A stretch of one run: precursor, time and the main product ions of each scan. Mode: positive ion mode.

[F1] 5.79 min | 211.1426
strong (>30%): 211.141
medium (5-30%): 86.088 98.053 128.083 130.953 138.125 154.182 182.013 193.055
weak (<5%): 114.076 154.810 185.153 188.986

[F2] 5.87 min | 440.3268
strong (>30%): 285.243 301.117
medium (5-30%): 81.058 83.079 84.075 87.050 95.076 107.061 109.095 123.112 137.128 187.106 200.068 210.883 211.167 221.151 239.147 283.099 284.084 299.262 302.120 304.351 338.211 355.323 368.075 371.006 415.196 417.173

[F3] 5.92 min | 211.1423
strong (>30%): 211.141
medium (5-30%): 84.035 86.088 98.093 114.098 127.081 130.040 155.143 162.030 183.155 189.010 197.215
weak (<5%): 98.050 114.080 115.090 167.150 193.113

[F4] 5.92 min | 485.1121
strong (>30%): 485.117
medium (5-30%): 296.935 301.070 308.010
weak (<5%): 97.094 114.963 132.081 136.994 170.994 207.997 239.109 259.002 268.129 273.172 300.096 308.980 312.767 314.001 325.093 347.188 355.899 363.030 388.831 393.136 447.976 460.813 482.324

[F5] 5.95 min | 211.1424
strong (>30%): 86.090 211.141
medium (5-30%): 98.056 99.057 110.053 138.072 151.031 154.069 187.959
weak (<5%): 112.068 166.055

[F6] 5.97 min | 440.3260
strong (>30%): 84.072 85.094 284.097 299.260 301.120 355.324 369.360
medium (5-30%): 80.943 85.057 99.102 109.093 129.099 138.118 187.126 191.162 203.138 211.984 221.150 234.001 240.912 241.083 268.270 268.960 271.960 285.243 303.163 308.915 357.144

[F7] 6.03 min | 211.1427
strong (>30%): 86.088 211.140
medium (5-30%): 98.058 110.018 131.959 137.091 139.128 153.160 161.046 187.124 195.116

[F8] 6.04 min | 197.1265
strong (>30%): 197.126
medium (5-30%): 84.034 124.108 131.007 151.979 153.062 153.105 181.001
weak (<5%): 94.068 98.053 100.065 123.039 169.127 188.976

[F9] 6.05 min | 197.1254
strong (>30%): 197.125
medium (5-30%): 98.054 120.056 121.080 133.966 150.129 152.036 154.069 156.104 169.134 174.894 174.978 180.115
weak (<5%): 84.068 120.079 131.946

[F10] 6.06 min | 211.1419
strong (>30%): 211.140
medium (5-30%): 86.090 174.006
weak (<5%): 87.091 114.082 123.036 135.112 151.087 154.070 183.133 187.132 197.005

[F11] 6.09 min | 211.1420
strong (>30%): 211.142
medium (5-30%): 86.091 98.057 124.001 161.035 181.108
weak (<5%): 133.049 154.071 155.153 155.189 207.945

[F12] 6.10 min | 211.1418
strong (>30%): 211.143
medium (5-30%): 84.951 86.088 98.055 114.091 115.095 129.093 154.069 155.063 166.103 167.162 170.984
weak (<5%): 189.996

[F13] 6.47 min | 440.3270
strong (>30%): 84.073 111.113 137.131 285.242 301.116
medium (5-30%): 83.072 85.077 85.091 95.077 96.080 97.095 99.110 109.093 112.071 123.112 129.097 155.004 155.177 203.091 204.144 219.109 266.088 283.106 284.091 295.300 355.329 369.347 370.347

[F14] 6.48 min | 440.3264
strong (>30%): 301.114
medium (5-30%): 81.061 82.939 83.063 83.078 84.074 95.079 96.081 99.108 109.097 111.111 129.095 138.133 203.050 211.197 221.146 258.828 283.112 284.091 284.146 285.245 299.264 302.121 313.285 355.318 356.326 369.335 375.146

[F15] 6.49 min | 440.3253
strong (>30%): 84.075 285.239 301.115
medium (5-30%): 81.062 83.079 85.095 95.079 97.095 99.109 110.100 111.089 125.128 130.075 139.136 165.164 180.101 185.112 211.201 215.143 234.112 283.102 299.252 302.114 355.319 357.136 369.332 375.155 397.287

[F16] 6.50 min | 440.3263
strong (>30%): 81.060 84.073 285.242 301.115
medium (5-30%): 83.078 85.093 86.097 95.080 103.032 123.114 129.097 130.103 130.132 137.125 151.144 170.074 186.111 206.828 221.153 283.110 284.086 293.343 299.256 302.113 357.140 369.335 370.345 432.990

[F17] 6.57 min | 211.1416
strong (>30%): 86.089 211.144
medium (5-30%): 98.054 183.148
weak (<5%): 87.090 139.107 139.132 154.069 184.152

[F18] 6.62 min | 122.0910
strong (>30%): 105.064 122.090
medium (5-30%): 106.066

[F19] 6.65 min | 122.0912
strong (>30%): 105.063 122.091
medium (5-30%): 88.017 96.035 106.066
weak (<5%): 104.900

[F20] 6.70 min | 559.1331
strong (>30%): 559.133
weak (<5%): 128.083 219.106 223.061 225.044 227.031 228.023 229.002 233.126 243.059 266.937 287.010 299.067 300.064 301.070 301.215 302.212 318.966 319.228 321.811 355.064 356.061 357.058 358.072 371.097 373.093 475.106 541.330

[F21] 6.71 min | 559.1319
strong (>30%): 559.132
medium (5-30%): 373.102
weak (<5%): 117.075 208.908 209.005 223.062 224.063 225.052 226.950 227.035 229.032 262.043 283.029 298.078 301.207 303.013 342.235 342.875 356.076 357.086 372.102 374.087 439.182 451.846 497.031 497.295 506.081 516.612

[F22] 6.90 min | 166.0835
strong (>30%): 120.074
medium (5-30%): 107.065 119.838 121.080 131.046 139.137 142.017 149.002 163.059

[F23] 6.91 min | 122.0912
strong (>30%): 105.064
medium (5-30%): 79.042 82.053 106.066 118.960 122.090

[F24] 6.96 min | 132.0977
strong (>30%): 86.090 97.002 132.097
medium (5-30%): 74.927 87.998 101.002 106.009 108.989 112.006 116.970

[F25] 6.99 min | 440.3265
strong (>30%): 97.096 301.115
medium (5-30%): 84.075 85.094 96.077 101.102 103.038 112.068 112.113 123.115 129.094 137.121 175.914 188.025 203.106 211.193 215.987 230.163 284.088 285.248 286.241 300.260 302.114 321.090 346.806 376.207 417.280
weak (<5%): 179.176

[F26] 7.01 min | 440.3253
strong (>30%): 84.074 113.130 285.242 301.117
medium (5-30%): 83.078 85.094 111.118 114.131 123.113 125.126 129.088 129.099 137.130 140.147 141.074 184.885 211.201 244.126 261.026 284.087 299.261 300.261 302.105 312.820 315.177 341.324 369.344 405.140

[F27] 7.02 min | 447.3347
strong (>30%): 83.076 299.255 301.117
medium (5-30%): 81.061 84.077 85.097 93.064 95.081 99.111 101.100 103.034 109.097 113.094 122.097 125.118 129.099 141.158 159.134 205.990 207.209 214.950 266.091 295.074 295.314 299.122 300.269 302.125 369.336

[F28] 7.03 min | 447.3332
strong (>30%): 81.067 84.072 85.094 95.079 123.114 129.098 137.128 299.255 300.250 301.118
medium (5-30%): 85.070 105.036 107.967 109.096 125.126 267.081 269.862 275.276 283.101 284.090 299.296 301.078 302.123 308.918 365.850 369.342 375.155 382.964

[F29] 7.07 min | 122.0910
strong (>30%): 105.063
medium (5-30%): 122.092
weak (<5%): 106.927

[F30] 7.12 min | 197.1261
strong (>30%): 197.126
medium (5-30%): 98.054 110.065 120.076 124.108 139.080 147.099 150.964 169.130 174.967
weak (<5%): 102.940

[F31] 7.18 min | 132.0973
strong (>30%): 86.089 132.098
medium (5-30%): 84.073 92.942 106.004

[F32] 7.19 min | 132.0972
strong (>30%): 86.090
medium (5-30%): 87.093 88.892 106.089 110.009 116.062 117.956 132.099
weak (<5%): 88.032 118.941

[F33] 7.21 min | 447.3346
strong (>30%): 84.073 299.256 301.116
medium (5-30%): 81.063 83.077 85.096 95.079 97.095 109.092 110.104 111.112 123.112 125.138 126.130 129.097 130.083 205.123 207.206 209.221 221.163 225.221 283.107 284.086 295.295 300.267 302.120 357.155 369.337

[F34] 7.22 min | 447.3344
strong (>30%): 84.074 95.080 299.261 301.117
medium (5-30%): 81.063 83.079 85.095 97.095 109.096 111.085 123.111 125.125 129.095 137.128 151.151 155.008 204.121 225.221 283.105 284.087 284.113 300.259 302.119 357.148 369.338
weak (<5%): 111.112 221.148 295.295

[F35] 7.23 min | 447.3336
strong (>30%): 84.073 299.258 301.117
medium (5-30%): 81.061 83.079 85.093 95.080 97.094 109.096 111.111 125.127 129.098 277.286 283.101 284.091 300.264 302.122 369.338 370.332 375.153
weak (<5%): 101.102 123.109 139.140 143.139 186.110 221.151 303.116 357.143

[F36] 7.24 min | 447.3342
strong (>30%): 84.073 299.258 301.115 369.340
medium (5-30%): 81.061 83.076 85.095 95.077 97.092 103.033 109.095 111.109 123.112 125.127 129.099 137.126 155.006 207.207 221.146 225.222 266.085 283.102 284.089 295.305 300.262 302.116 357.138 370.339

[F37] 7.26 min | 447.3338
strong (>30%): 84.074 95.079 301.116 369.338
medium (5-30%): 81.063 83.079 85.078 85.090 97.094 104.026 111.109 123.111 129.095 130.080 130.103 137.126 143.141 225.230 266.081 281.307 283.098 284.094 295.298 299.257 300.257 302.123 357.120 358.150

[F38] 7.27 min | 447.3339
strong (>30%): 84.073 299.259 301.114
medium (5-30%): 83.078 85.093 95.079 97.096 98.098 99.110 109.095 123.113 129.097 137.129 186.107 203.138 266.083 283.104 284.092 295.299 302.118 357.137 369.335 370.337 375.151
weak (<5%): 81.060 111.115 147.109 185.127

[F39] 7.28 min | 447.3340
strong (>30%): 84.073 299.257 301.117 369.337
medium (5-30%): 81.064 83.080 85.079 85.095 95.079 97.094 101.104 109.094 111.110 123.112 129.095 137.129 151.142 186.110 207.211 225.218 284.091 295.300 300.262 301.067 302.122 303.109 357.137 370.342

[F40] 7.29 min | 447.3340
strong (>30%): 84.074 299.255 301.115
medium (5-30%): 81.063 83.077 85.077 85.094 95.076 97.093 109.096 111.111 123.112 129.098 137.127 186.110 207.209 266.082 283.105 284.087 295.300 300.260 302.120 357.140 369.338 370.336
weak (<5%): 99.111 125.128 225.218

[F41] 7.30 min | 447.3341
strong (>30%): 84.073 299.256 301.116
medium (5-30%): 80.940 81.062 83.076 85.093 95.080 97.096 109.095 111.112 123.110 129.095 137.128 186.113 283.082 283.105 284.092 295.300 300.255 302.115 357.140 369.336
weak (<5%): 101.103 103.030 125.130 151.144 378.860

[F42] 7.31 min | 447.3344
strong (>30%): 81.061 84.072 109.096 299.257 301.117
medium (5-30%): 83.076 85.095 95.079 97.093 111.113 123.110 125.127 129.095 130.082 137.128 155.007 225.221 283.101 284.089 300.263 302.122 369.339 370.330
weak (<5%): 221.163 283.127 295.300 300.052 347.027

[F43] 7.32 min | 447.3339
strong (>30%): 83.079 84.075 95.079 299.257 301.116
medium (5-30%): 81.061 85.078 85.097 86.097 97.094 101.101 109.093 111.083 125.128 129.097 141.159 186.109 207.207 222.147 266.080 277.280 283.108 284.090 300.265 301.264 357.155 369.335 370.355

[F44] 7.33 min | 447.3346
strong (>30%): 84.073 299.257 301.114
medium (5-30%): 81.063 83.078 85.094 95.078 97.093 109.096 111.113 123.112 125.125 129.097 137.129 151.143 186.111 203.134 207.208 284.088 300.265 302.122 340.115 357.146 369.335
weak (<5%): 85.075 101.095 283.110 370.345

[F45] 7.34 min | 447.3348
strong (>30%): 84.073 299.258 301.114
medium (5-30%): 81.064 83.078 85.093 86.097 95.079 97.096 99.110 101.101 109.095 110.100 111.112 125.128 129.097 130.080 152.147 225.220 266.081 283.098 284.090 295.291 300.260 302.118 357.143 369.336 370.340

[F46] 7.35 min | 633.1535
strong (>30%): 633.152
medium (5-30%): 299.062 373.097
weak (<5%): 87.042 151.019 191.015 201.867 224.065 225.042 225.070 226.033 226.058 227.044 267.004 268.983 269.983 284.038 286.017 300.065 301.056 357.075 358.071 371.117 372.099 431.085 436.984 448.110 457.720

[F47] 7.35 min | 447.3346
strong (>30%): 84.074 299.259 301.114
medium (5-30%): 81.064 83.079 85.077 95.080 97.094 109.095 111.110 123.111 129.098 137.126 203.136 221.149 225.220 283.109 284.095 302.118 357.141 359.032 369.336
weak (<5%): 85.094 99.111 101.103 151.142 186.112 300.271

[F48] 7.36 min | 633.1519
strong (>30%): 633.154
medium (5-30%): 373.097
weak (<5%): 91.045 92.050 164.893 192.062 223.065 224.077 225.060 228.987 285.019 287.027 297.081 299.081 300.066 301.014 343.032 344.997 346.986 355.067 356.066 357.072 360.020 374.106 375.094 409.119 447.114 460.716

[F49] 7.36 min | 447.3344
strong (>30%): 81.061 84.073 299.256 301.115 369.334
medium (5-30%): 83.078 85.077 85.094 95.081 97.092 101.102 109.096 111.113 123.115 124.119 125.126 129.096 137.129 151.144 165.159 203.135 221.149 266.079 283.105 284.102 300.259 302.119 357.147

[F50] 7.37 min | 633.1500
strong (>30%): 633.153
medium (5-30%): 299.072 357.070
weak (<5%): 87.035 184.892 223.056 225.041 226.036 227.046 241.939 268.998 269.968 271.960 287.013 299.989 300.063 301.061 310.162 355.003 356.083 371.103 372.074 372.103 373.104 374.080 376.081 431.091 631.111

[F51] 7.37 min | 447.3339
strong (>30%): 84.073 299.258 301.115
medium (5-30%): 81.062 83.077 85.096 95.079 97.093 101.100 103.033 109.096 111.112 123.112 129.101 137.129 151.145 266.083 283.113 295.301 300.264 302.118 357.145 369.334
weak (<5%): 110.100 186.104 277.285 285.095 370.309

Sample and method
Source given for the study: Homo sapiens
Acquired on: maXis
Preparation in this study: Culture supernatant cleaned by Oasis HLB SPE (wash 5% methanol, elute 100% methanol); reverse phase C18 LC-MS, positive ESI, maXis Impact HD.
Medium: tryptic soy broth
Method: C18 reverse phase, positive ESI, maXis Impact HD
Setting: aerobic
Extract: SPE, 100% methanol elution
Material: culture supernatant
Strain: Staphylococcus epidermidis NIH04008
Dataset: HMP cultures full set
Tags: bacteria, cultures, gut
